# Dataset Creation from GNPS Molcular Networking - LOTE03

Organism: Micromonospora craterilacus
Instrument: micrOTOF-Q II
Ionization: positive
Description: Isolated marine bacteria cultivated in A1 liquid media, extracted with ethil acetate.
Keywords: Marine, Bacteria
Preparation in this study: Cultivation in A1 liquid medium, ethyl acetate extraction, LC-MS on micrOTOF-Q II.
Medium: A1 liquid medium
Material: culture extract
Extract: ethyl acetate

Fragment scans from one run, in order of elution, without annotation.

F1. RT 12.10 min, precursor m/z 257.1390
199.1044|7,
198.0993|30,
180.0896|11,
179.0715|5,
157.0916|7,
156.0856|82,
155.0726|59,
154.0702|100,
153.0703|10,
152.0629|13,
144.0834|5,
130.0704|15,
129.0707|41,
128.0601|64,
127.0554|14,
117.0598|8,
115.0536|5,
103.0545|7

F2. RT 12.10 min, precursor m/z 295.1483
295.1510|68,
293.0894|30,
278.1111|31,
277.1004|35,
268.1495|29,
267.1494|45,
133.0468|14,
131.0665|12,
130.0687|49,
125.0706|15,
121.0800|15,
120.0821|67,
117.0653|14,
116.0495|12,
115.0648|12,
104.0583|17,
103.0520|100,
95.0451|27

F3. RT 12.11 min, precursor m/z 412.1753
410.2940|8,
394.2961|2,
394.1416|3,
324.1559|10,
294.1064|3,
279.1179|4,
278.0999|23,
277.0978|100,
276.0863|2,
275.1148|3,
158.0682|5,
130.0694|9,
129.0586|2,
121.0493|3,
120.0447|8,
98.0968|7

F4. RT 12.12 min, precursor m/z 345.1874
343.1689|67,
329.2212|48,
328.1635|66,
327.1698|100,
326.2065|52,
316.1934|49,
311.2181|46,
309.2176|49,
293.1956|51,
291.1850|47,
286.1343|61,
285.1276|78,
284.1142|98,
275.2068|89,
273.1235|48,
270.0831|41,
255.1204|42,
127.0796|46

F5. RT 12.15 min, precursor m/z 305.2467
303.1188|86,
290.1178|52,
288.1080|100,
287.2204|75,
286.0665|71,
285.1530|76,
283.1091|57,
273.1744|66,
273.0973|67,
269.2374|67,
259.1074|56,
130.0719|69,
119.0784|52,
115.0578|60,
109.0854|53,
108.0898|87,
105.0734|93,
91.0519|57

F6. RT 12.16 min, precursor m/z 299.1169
299.1178|100,
297.1516|2,
272.1269|2,
271.1258|11,
270.1216|2,
269.1085|12,
268.1017|1,
256.1017|3,
255.1091|2,
144.0806|1,
143.0731|4,
142.0621|1,
131.0723|3,
130.0657|16,
117.0606|4,
116.0582|1,
115.0595|3,
103.0532|2

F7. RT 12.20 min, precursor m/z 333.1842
331.1415|10,
316.1807|7,
315.1237|9,
301.1407|10,
300.1271|10,
298.1032|6,
275.1555|16,
274.1426|100,
273.1143|18,
130.0693|12,
127.0758|15,
120.0394|7,
118.0674|10,
105.0794|10,
104.0569|5,
103.0518|6,
101.0620|19,
91.0542|6

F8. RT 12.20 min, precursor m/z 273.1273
271.1248|12,
255.0904|11,
203.1065|8,
145.0878|11,
144.0835|100,
143.0789|33,
142.0702|7,
132.0799|19,
130.0699|22,
128.0527|12,
118.0666|8,
117.0704|52,
116.0650|14,
115.0578|30,
110.0544|9,
105.0653|8,
103.0555|27,
91.0536|9

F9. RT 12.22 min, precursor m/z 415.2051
413.2919|14,
399.1874|7,
398.2012|23,
397.1826|100,
382.2159|5,
371.1505|5,
356.1823|8,
354.1693|13,
307.1279|9,
305.1196|6,
299.1231|7,
298.1277|8,
295.1412|4,
282.1295|9,
281.1281|57,
273.1248|5,
130.0663|4,
91.0505|82

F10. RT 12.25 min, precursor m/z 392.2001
356.1800|8,
297.1406|6,
282.1149|3,
275.1375|2,
245.1301|3,
190.0920|4,
172.0823|4,
158.1028|9,
156.0799|2,
145.0880|4,
144.0847|37,
143.0776|11,
132.0794|4,
131.0705|10,
130.0673|100,
118.0666|18,
117.0684|10,
115.0564|4

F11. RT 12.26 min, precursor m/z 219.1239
160.0782|5,
159.0966|5,
145.0852|9,
144.0803|51,
143.0725|28,
130.0650|6,
129.0483|5,
128.0504|6,
118.0623|15,
117.0602|83,
116.0588|40,
115.0557|100,
106.0632|8,
105.0719|6,
104.0571|9,
103.0523|18,
91.0549|17,
89.0338|8

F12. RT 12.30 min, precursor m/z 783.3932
416.1731|7,
414.1793|11,
394.1797|13,
393.2018|34,
392.1947|100,
389.1558|7,
357.1806|22,
356.1798|33,
305.1490|8,
298.1501|7,
297.1450|15,
276.1501|15,
275.1370|26,
190.0830|7,
144.0880|10,
131.0742|8,
130.0634|29,
118.0617|9

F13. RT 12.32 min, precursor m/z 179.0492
165.0070|18,
162.0739|27,
132.0821|19,
121.0636|97,
120.0733|17,
119.0570|24,
115.0485|25,
111.0961|25,
110.0294|20,
109.0030|50,
108.0614|25,
105.0693|100,
103.0562|81,
102.0479|66,
95.0454|48,
94.0683|27,
92.0639|29,
91.0480|40

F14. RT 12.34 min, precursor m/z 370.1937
370.1949|87,
368.1940|18,
353.2537|10,
351.1955|9,
337.1389|6,
326.1414|6,
312.1471|12,
308.1269|7,
293.1194|8,
284.1200|19,
283.1194|100,
282.1077|19,
281.1043|10,
269.1079|8,
268.1017|15,
256.0897|7,
107.0593|12,
91.0512|7

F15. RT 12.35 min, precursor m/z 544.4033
544.4036|100,
542.2499|1,
399.3385|1,
398.3518|3,
381.3441|1,
380.3296|1,
345.1125|1,
344.1127|1,
342.1651|1,
340.1105|1,
98.0923|5

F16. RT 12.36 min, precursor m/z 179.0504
137.0500|12,
137.0018|10,
127.0611|10,
123.1023|12,
123.0604|12,
121.0678|100,
118.0926|13,
117.0455|16,
111.0917|16,
110.0325|20,
109.0101|11,
105.0624|22,
104.0533|10,
103.0585|51,
97.0129|26,
95.0582|30,
94.0230|9,
91.0533|11

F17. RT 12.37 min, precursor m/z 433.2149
431.2126|14,
415.2103|30,
414.2048|100,
372.1726|18,
342.1772|12,
324.1359|17,
314.1473|16,
301.1521|11,
298.1223|19,
296.1454|13,
288.1332|12,
231.1070|12,
156.0911|19,
130.0696|51,
129.0717|14,
121.0662|59,
101.0565|18,
91.0500|13

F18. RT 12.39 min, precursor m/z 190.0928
160.0645|15,
144.0834|15,
131.0689|13,
130.0634|46,
122.0261|10,
118.0475|8,
117.8566|8,
117.0608|66,
115.0533|100,
107.0534|12,
105.0673|13,
104.0571|29,
103.0526|34,
102.0367|19,
101.0295|17,
96.0362|14,
91.0507|21,
89.0331|17

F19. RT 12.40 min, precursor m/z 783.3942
393.2052|17,
392.2008|63,
357.1788|16,
356.1798|49,
298.1414|4,
297.1396|13,
276.1458|8,
275.1410|28,
245.1317|8,
190.0936|12,
186.0981|11,
172.0814|17,
158.1004|7,
144.0844|32,
131.0703|11,
130.0670|100,
119.0713|4,
118.0651|22

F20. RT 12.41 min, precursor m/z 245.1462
186.0889|29,
158.1059|29,
144.0800|20,
143.0755|100,
142.0604|20,
131.0635|12,
130.0641|83,
128.0553|13,
118.0635|17,
117.0620|69,
116.0602|46,
115.0562|69,
109.0464|14,
108.0429|77,
105.0660|24,
104.0616|15,
103.0513|37,
91.0528|23

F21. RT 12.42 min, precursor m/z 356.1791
356.1782|59,
354.1730|7,
339.1808|8,
338.1620|7,
310.1537|7,
298.1485|28,
297.1404|100,
296.1244|25,
284.1172|9,
283.1215|22,
282.1129|34,
281.1115|21,
269.1093|10,
267.1221|8,
256.0802|6,
144.0851|9,
130.0717|10,
128.0648|6

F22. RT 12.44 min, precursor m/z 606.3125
603.2892|25,
589.2330|28,
570.3246|24,
478.1912|25,
432.1709|36,
408.1941|30,
404.1985|25,
384.1616|41,
376.1379|24,
373.1677|30,
369.2036|29,
368.1675|27,
362.1529|100,
351.1385|25,
332.1554|41,
313.1319|22,
310.1759|27,
303.1047|22

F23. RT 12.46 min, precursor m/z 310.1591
295.1489|3,
294.1516|43,
292.1439|15,
282.1560|5,
275.1940|4,
168.0873|5,
156.0818|6,
144.0830|56,
143.0785|5,
131.0655|3,
130.0673|10,
129.0742|13,
117.0692|19,
115.0568|8,
109.0492|10,
108.0456|100,
103.0591|4,
101.0557|3

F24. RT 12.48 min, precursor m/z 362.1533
362.1503|100,
360.1609|5,
344.1418|5,
343.1790|2,
320.1377|4,
305.1267|3,
304.1155|18,
303.1129|79,
301.1292|3,
291.1902|2,
291.1043|4,
285.1045|16,
249.1042|2,
156.0511|6,
130.0657|7,
129.0496|10,
128.0495|48,
95.0782|2

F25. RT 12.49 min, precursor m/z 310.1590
310.1583|19,
294.1509|55,
293.1037|4,
292.1488|8,
291.0749|4,
275.2016|6,
144.0850|49,
143.0818|6,
130.0659|10,
129.0725|6,
128.0616|3,
117.0737|10,
116.0571|3,
115.0541|6,
110.0585|4,
109.0491|9,
108.0453|100,
101.0659|6

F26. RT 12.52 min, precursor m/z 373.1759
373.1766|100,
358.1556|9,
357.1676|5,
355.1378|11,
354.1261|39,
347.1620|14,
346.1555|57,
315.1165|13,
314.1261|8,
303.2255|8,
295.0692|5,
287.1151|4,
284.1086|7,
283.1073|46,
269.1001|5,
144.0831|5,
130.0625|5,
105.0713|9

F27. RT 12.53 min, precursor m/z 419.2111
419.2061|82,
401.2036|54,
388.1663|25,
377.1918|18,
360.1738|70,
359.1851|77,
346.1564|30,
343.1607|33,
342.1678|100,
341.1753|55,
301.1320|33,
300.1535|70,
283.1273|54,
273.1442|20,
271.1133|21,
269.1067|21,
256.0920|19,
130.0655|49

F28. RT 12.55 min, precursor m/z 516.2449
516.2468|100,
514.2276|18,
500.2105|13,
428.1986|24,
383.1501|13,
344.1718|43,
343.1671|37,
315.1425|12,
314.1365|21,
313.1563|13,
312.1524|16,
311.1632|11,
297.1264|15,
296.1398|13,
288.1354|17,
284.1329|13,
283.1169|11,
269.1024|17

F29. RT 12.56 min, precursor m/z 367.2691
365.1733|28,
350.2087|20,
334.2354|21,
333.2322|90,
325.1656|16,
310.0927|33,
309.0970|100,
308.1172|20,
304.1149|16,
291.0858|41,
280.0793|18,
264.0795|27,
263.0889|78,
144.0827|20,
130.0680|22,
118.0665|14,
117.0636|17,
105.0694|34

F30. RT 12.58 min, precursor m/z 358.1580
358.1556|100,
316.1493|6,
300.1179|5,
299.1204|20,
298.1207|4,
296.1406|3,
295.1475|11,
285.0969|5,
284.0965|15,
283.0935|3,
282.1143|2,
281.1100|5,
256.0908|4,
255.0980|3,
156.0461|8,
130.0624|5,
129.0517|10,
128.0519|41

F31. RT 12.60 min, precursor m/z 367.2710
365.1823|37,
352.2682|15,
351.1837|16,
348.1767|16,
333.2238|24,
321.1306|27,
310.0894|26,
309.0958|100,
308.1470|16,
307.1146|20,
291.0785|44,
283.0964|19,
281.0954|42,
274.1609|17,
263.0873|57,
257.1355|15,
95.0816|21,
91.0507|21

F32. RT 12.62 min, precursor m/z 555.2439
555.2493|100,
553.2572|87,
536.1741|31,
477.2341|40,
410.1728|32,
392.1920|33,
356.1426|33,
355.1201|38,
351.1365|43,
345.1147|36,
342.1623|33,
340.1793|37,
337.1287|35,
319.0735|32,
291.1468|41,
278.1285|34,
275.1461|37,
107.0498|34

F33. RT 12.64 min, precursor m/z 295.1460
295.1428|100,
293.1257|7,
278.1177|7,
277.1338|9,
276.1937|7,
161.1354|5,
154.0623|5,
131.0849|9,
128.0913|5,
123.0284|5,
115.0483|7,
108.0552|8,
107.0769|7,
104.0549|7,
103.1159|5,
101.0628|7,
96.0459|5,
95.0446|9

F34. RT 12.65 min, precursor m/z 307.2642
305.1019|19,
292.1526|12,
291.1160|100,
290.1523|17,
281.0906|27,
273.0965|25,
271.0945|24,
263.1120|17,
157.1031|12,
136.1091|13,
131.0770|14,
130.0669|13,
121.0315|25,
106.0741|20,
105.0709|83,
103.0652|19,
102.0444|18,
91.0500|18

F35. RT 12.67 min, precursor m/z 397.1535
395.3173|3,
395.1673|2,
380.2938|2,
360.1903|2,
335.1884|3,
334.1861|19,
333.1828|100,
275.1474|6,
274.1456|27,
266.0892|10,
262.1502|2,
130.0715|3,
127.0724|6,
106.0625|2

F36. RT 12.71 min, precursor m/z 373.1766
373.1756|100,
371.1892|2,
358.1935|1,
356.2692|4,
355.2646|19,
347.1628|1,
346.1588|5,
330.1748|2,
329.1590|1,
314.1352|2,
313.2287|2,
296.1288|3,
284.1072|10,
283.1055|51,
271.1093|1,
105.0666|3,
103.0547|1,
91.0510|2

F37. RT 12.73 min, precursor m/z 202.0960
155.0697|10,
145.0864|9,
144.0847|50,
143.0776|16,
136.0645|5,
131.0715|7,
130.0657|34,
128.0584|11,
118.0722|4,
117.0616|68,
116.0626|16,
115.0577|100,
104.0610|5,
103.0520|36,
102.0308|6,
91.0494|17,
90.0428|4,
89.0306|8

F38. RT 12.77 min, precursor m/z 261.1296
245.0773|7,
202.0828|14,
184.0776|5,
160.0812|7,
159.0765|14,
144.0767|7,
132.0600|7,
131.0663|11,
130.0648|100,
129.0687|9,
123.0762|5,
117.0655|10,
116.0514|7,
115.0520|24,
106.0598|8,
105.0571|6,
104.0504|9,
103.0553|15

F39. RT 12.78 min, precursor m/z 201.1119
159.0965|10,
144.0842|72,
143.0735|35,
142.0734|10,
132.0905|7,
130.0657|37,
128.0638|13,
119.0418|6,
118.0592|19,
117.0589|97,
116.0596|31,
115.0561|100,
105.0272|7,
104.0477|19,
103.0544|18,
102.0479|15,
91.0540|27,
89.0384|14

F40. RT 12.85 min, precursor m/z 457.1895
457.1908|100,
455.1869|9,
422.3497|18,
421.3469|51,
403.3387|21,
399.1645|4,
398.1560|27,
379.3355|5,
362.3220|5,
361.3110|3,
340.2665|20,
339.2694|90,
324.2691|3,
323.2635|7,
309.2599|3,
280.2284|4,
256.0916|4,
128.1082|4

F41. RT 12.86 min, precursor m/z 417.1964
415.3432|8,
415.1721|11,
399.1850|8,
359.1723|9,
358.1632|23,
340.1414|12,
333.1915|7,
300.1289|22,
299.1213|100,
287.1252|16,
284.1061|9,
280.1040|9,
273.0945|11,
272.0890|8,
270.1197|9,
269.1092|7,
256.1057|8,
132.0407|12

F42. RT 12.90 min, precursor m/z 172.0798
154.0495|15,
144.1338|31,
143.0797|17,
129.8766|5,
127.0477|18,
117.0736|18,
116.0606|22,
115.0566|100,
113.1524|5,
112.0173|25,
108.0932|20,
107.0793|26,
102.0544|21,
99.0104|43,
95.0788|34,
91.0552|22,
89.0099|8

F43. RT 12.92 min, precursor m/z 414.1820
414.1849|100,
412.3104|7,
412.2214|6,
399.1808|8,
381.2132|20,
358.1554|7,
357.1718|5,
311.1414|19,
310.1543|8,
309.1611|15,
299.1212|40,
298.1248|6,
287.1164|4,
284.0891|6,
273.1059|5,
271.1234|6,
158.0914|5,
132.0448|7

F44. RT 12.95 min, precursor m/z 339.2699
339.2715|100,
337.1209|73,
322.1856|57,
321.2380|36,
321.1059|32,
311.0768|34,
309.1584|30,
304.1976|42,
297.0310|31,
287.1620|36,
286.1888|34,
282.1652|37,
279.2279|42,
278.1289|43,
272.1962|43,
131.0685|56,
120.0405|42,
105.0682|67

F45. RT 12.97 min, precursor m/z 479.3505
479.3483|100,
477.3125|11,
462.1929|6,
461.2271|4,
426.2758|5,
416.1523|5,
401.1662|5,
392.1396|5,
388.1652|5,
358.1638|9,
327.1709|5,
303.0857|18,
285.0910|5,
283.1198|5,
279.0676|10,
277.1004|6,
271.2261|5,
269.1147|5

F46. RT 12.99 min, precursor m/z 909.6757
401.3564|4,
400.3504|43,
399.3485|100,
398.3460|70

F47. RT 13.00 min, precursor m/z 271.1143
269.1278|16,
258.0863|35,
257.0936|100,
255.0741|9,
239.0870|8,
169.0930|11,
155.0420|9,
142.0654|17,
134.0764|8,
131.0624|8,
129.0785|19,
128.0668|10,
119.0762|9,
116.0582|10,
115.0544|63,
110.0623|16,
105.0758|14,
103.0512|8

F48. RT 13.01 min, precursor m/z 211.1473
152.9696|8,
120.0658|26,
119.0926|19,
116.0625|36,
115.0478|100,
114.1075|8,
110.0517|8,
107.0555|18,
105.0695|23,
98.0548|99,
96.0408|46,
93.0690|20,
92.9494|5

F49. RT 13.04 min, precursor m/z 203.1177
155.0975|5,
144.0832|60,
143.0784|15,
142.0613|5,
127.0662|5,
126.0106|5,
119.0560|5,
117.0627|100,
116.0579|34,
115.0538|83,
112.0692|9,
104.0494|5,
103.0502|13,
102.0466|4,
98.0868|6,
92.0535|9,
91.0497|33,
89.0411|5

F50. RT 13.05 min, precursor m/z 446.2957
444.3493|41,
428.2818|19,
389.1960|100,
388.1200|38,
356.1516|24,
335.2374|43,
330.1628|82,
328.1667|15,
327.1332|17,
318.1565|49,
298.1076|20,
297.1058|85,
280.1010|19,
271.1282|50,
270.1008|18,
269.1049|30,
259.1275|21,
129.0787|17

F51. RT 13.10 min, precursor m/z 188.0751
161.1242|2,
160.0809|4,
146.0875|2,
143.0656|2,
133.0554|9,
130.0626|9,
129.0561|39,
128.0526|25,
118.0597|8,
117.0601|27,
116.0480|6,
115.0557|7,
106.0766|4,
104.0507|2,
103.0506|16,
102.0471|100,
101.0383|3,
95.0785|4

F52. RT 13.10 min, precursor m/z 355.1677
336.1577|9,
310.1288|12,
299.1418|10,
297.1133|8,
296.1285|65,
294.1575|10,
215.1215|7,
156.0860|19,
153.0567|10,
145.0865|18,
144.0860|100,
130.0701|30,
129.0670|15,
128.0570|8,
125.0594|10,
117.0710|23,
101.0568|7,
99.0447|15

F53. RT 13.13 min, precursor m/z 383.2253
383.2277|100,
381.2342|2,
367.2277|1,
366.1282|1,
364.1558|1,
323.1745|1,
289.1438|1,
281.1107|1,
240.1498|1,
144.0845|11,
121.0681|1,
118.0691|1,
117.0692|5,
115.0607|2,
107.0516|16,
98.0713|1,
97.0746|9,
91.0454|1

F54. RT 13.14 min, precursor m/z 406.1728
406.1702|47,
389.1700|20,
388.2686|30,
388.1636|93,
371.2667|42,
370.2752|39,
370.1559|27,
353.2466|92,
352.2604|36,
346.1593|16,
335.2373|100,
329.1324|19,
317.2327|17,
311.1201|40,
307.2506|20,
293.1043|23,
287.1165|19,
273.1183|18

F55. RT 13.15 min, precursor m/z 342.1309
342.1355|54,
340.1516|30,
328.0663|14,
326.1437|10,
325.1116|11,
324.1087|10,
323.1725|10,
301.1217|10,
298.1431|12,
297.1378|32,
291.1947|13,
289.1775|16,
283.0822|17,
252.0800|14,
141.0186|13,
140.0191|96,
112.0215|100,
103.0517|11

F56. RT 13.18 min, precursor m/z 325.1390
307.1169|5,
283.1054|9,
267.0919|10,
266.0877|48,
265.0970|67,
115.0539|10,
105.0755|6,
103.0522|2,
96.0137|4,
95.0101|100

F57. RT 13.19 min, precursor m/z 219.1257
143.1003|27,
135.9783|15,
132.0792|26,
130.0742|17,
121.1014|12,
118.0616|18,
117.0566|66,
116.0522|19,
115.0533|93,
113.0985|18,
111.1412|14,
108.0703|16,
105.0654|35,
104.0566|31,
103.0473|17,
95.0822|100,
91.0575|15,
89.0374|25

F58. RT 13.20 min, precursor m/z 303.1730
303.1728|4,
160.0832|31,
148.0766|4,
133.0795|7,
132.0800|45,
131.0745|5,
130.0669|27,
118.0606|11,
117.0582|48,
116.0567|4,
115.0565|23,
114.0589|13,
107.0682|8,
106.0662|100,
105.0700|14,
104.0502|4,
103.0535|3,
91.0492|4

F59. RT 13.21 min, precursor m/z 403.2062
344.1767|17,
286.1539|36,
285.1407|31,
270.1180|12,
269.1223|21,
268.1441|53,
201.1115|10,
168.0868|39,
160.0938|12,
159.0972|80,
156.0864|24,
144.0832|11,
142.0683|18,
132.0825|100,
130.0668|27,
118.0656|11,
117.0587|12,
115.0553|12

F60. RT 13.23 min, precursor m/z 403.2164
344.1761|11,
286.1535|26,
285.1404|26,
270.1160|9,
269.1202|17,
268.1439|34,
168.0873|35,
160.0954|8,
159.0977|65,
156.0848|25,
144.0835|11,
142.0681|16,
133.0868|10,
132.0831|100,
130.0669|26,
118.0658|11,
117.0591|11,
115.0556|13

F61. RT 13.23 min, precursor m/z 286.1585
284.1092|33,
270.1349|45,
269.1456|59,
268.1402|100,
255.1121|17,
168.1122|28,
167.0893|18,
157.0903|21,
156.0845|35,
142.0724|24,
141.0938|20,
130.0665|39,
129.0773|23,
128.0607|40,
123.0820|18,
115.0507|49,
108.0498|38,
91.0539|25

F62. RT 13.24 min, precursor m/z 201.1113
159.0823|5,
145.0938|4,
144.0887|14,
143.0818|14,
132.0872|9,
130.0638|11,
128.0643|6,
121.1251|4,
118.0604|5,
117.0621|46,
116.0562|9,
115.0571|100,
107.0661|4,
105.0625|5,
104.0555|6,
103.0484|5,
93.0505|6,
91.0524|17

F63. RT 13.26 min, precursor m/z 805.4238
405.2188|9,
404.2172|56,
403.2167|100,
345.1908|3,
344.1754|8,
288.1582|3,
287.1599|29,
286.1562|92,
285.1408|10,
269.1442|4,
268.1452|11,
201.1116|5,
160.0980|2,
159.0965|11,
132.0831|2

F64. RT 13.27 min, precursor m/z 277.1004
277.0986|100,
275.1412|5,
261.0880|2,
260.1118|1,
166.0784|1,
159.1289|1,
155.0570|1,
144.0943|3,
133.0407|1,
130.0677|12,
111.1099|1,
108.0667|1,
105.0694|2,
104.0410|1,
103.0523|5,
99.0483|1,
97.0507|1,
91.0635|1

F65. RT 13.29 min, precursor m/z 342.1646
342.1635|68,
340.1650|5,
325.2120|4,
307.1774|6,
297.1378|6,
285.1346|13,
284.1298|26,
283.1234|100,
282.1132|28,
281.1168|21,
279.0948|4,
270.1065|5,
269.1064|17,
268.0987|12,
267.0937|6,
256.0971|15,
255.0968|8,
130.0640|4

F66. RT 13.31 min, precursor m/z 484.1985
482.2656|7,
469.1766|6,
468.1852|13,
467.1953|11,
466.1687|6,
465.1743|5,
425.1812|8,
398.1861|25,
397.1786|100,
334.1336|8,
309.1301|6,
295.1065|5,
283.1139|5,
280.1113|7,
279.1023|11,
278.0954|12,
277.0954|8,
91.0522|11

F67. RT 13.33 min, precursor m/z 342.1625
342.1606|61,
340.1906|11,
324.1089|6,
323.1856|6,
302.1373|7,
300.1418|6,
296.1042|18,
291.1919|5,
285.1390|7,
284.1232|19,
283.1198|100,
282.1165|18,
281.1235|14,
269.0995|12,
268.1049|19,
267.0976|7,
256.1024|13,
255.1007|7

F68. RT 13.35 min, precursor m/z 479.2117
343.1647|7,
342.1633|33,
284.1326|3,
283.1253|10,
282.1146|3,
281.1140|2,
279.1014|3,
278.1027|17,
277.0974|100,
276.0915|8,
144.0829|8,
130.0661|11

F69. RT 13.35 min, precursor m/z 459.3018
459.3044|100,
457.2151|12,
441.2264|3,
423.3636|3,
421.3355|2,
405.3466|3,
401.2808|5,
400.2679|14,
372.2608|4,
370.2445|2,
357.2441|2,
354.2137|4,
342.1936|2,
329.1015|6,
328.2003|4,
311.1016|4,
298.1391|3,
256.1003|3

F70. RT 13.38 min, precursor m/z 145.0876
143.0851|14,
126.0360|31,
114.0118|14,
113.0278|100,
112.9062|4,
112.0267|29,
102.0439|14,
99.0195|10,
86.9983|14,
84.0310|2,
67.9609|6

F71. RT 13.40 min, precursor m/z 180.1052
133.0912|8,
121.0753|38,
120.0422|22,
119.0791|28,
116.0985|11,
108.0845|26,
106.0713|21,
105.0541|26,
104.0577|20,
103.0537|51,
95.0604|52,
94.9626|7,
94.0585|36,
92.9834|28,
91.0553|100

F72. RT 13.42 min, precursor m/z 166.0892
159.0278|3,
120.0845|3,
111.0716|4,
109.0790|3,
108.0456|4,
107.0824|2,
106.0757|21,
105.0702|100,
104.0535|5,
103.0522|20,
102.0457|5,
96.0432|10,
95.0331|3

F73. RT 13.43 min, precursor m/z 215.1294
156.0906|12,
144.0900|10,
131.0767|9,
130.0692|42,
129.0465|17,
128.0563|30,
121.0975|15,
120.0351|8,
117.0550|20,
115.0532|19,
114.0374|11,
105.0443|10,
104.0598|10,
103.0496|23,
100.0628|10,
99.0382|10,
95.0822|100,
89.0347|10

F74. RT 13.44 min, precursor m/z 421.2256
388.2719|3,
387.2550|8,
370.2322|2,
369.2489|9,
277.2158|4,
215.1207|4,
173.1095|8,
157.0906|8,
156.0845|54,
146.0968|3,
144.0869|6,
131.0704|11,
130.0680|100,
129.0727|37,
128.0630|3,
115.0548|3,
114.0558|3,
103.0535|2
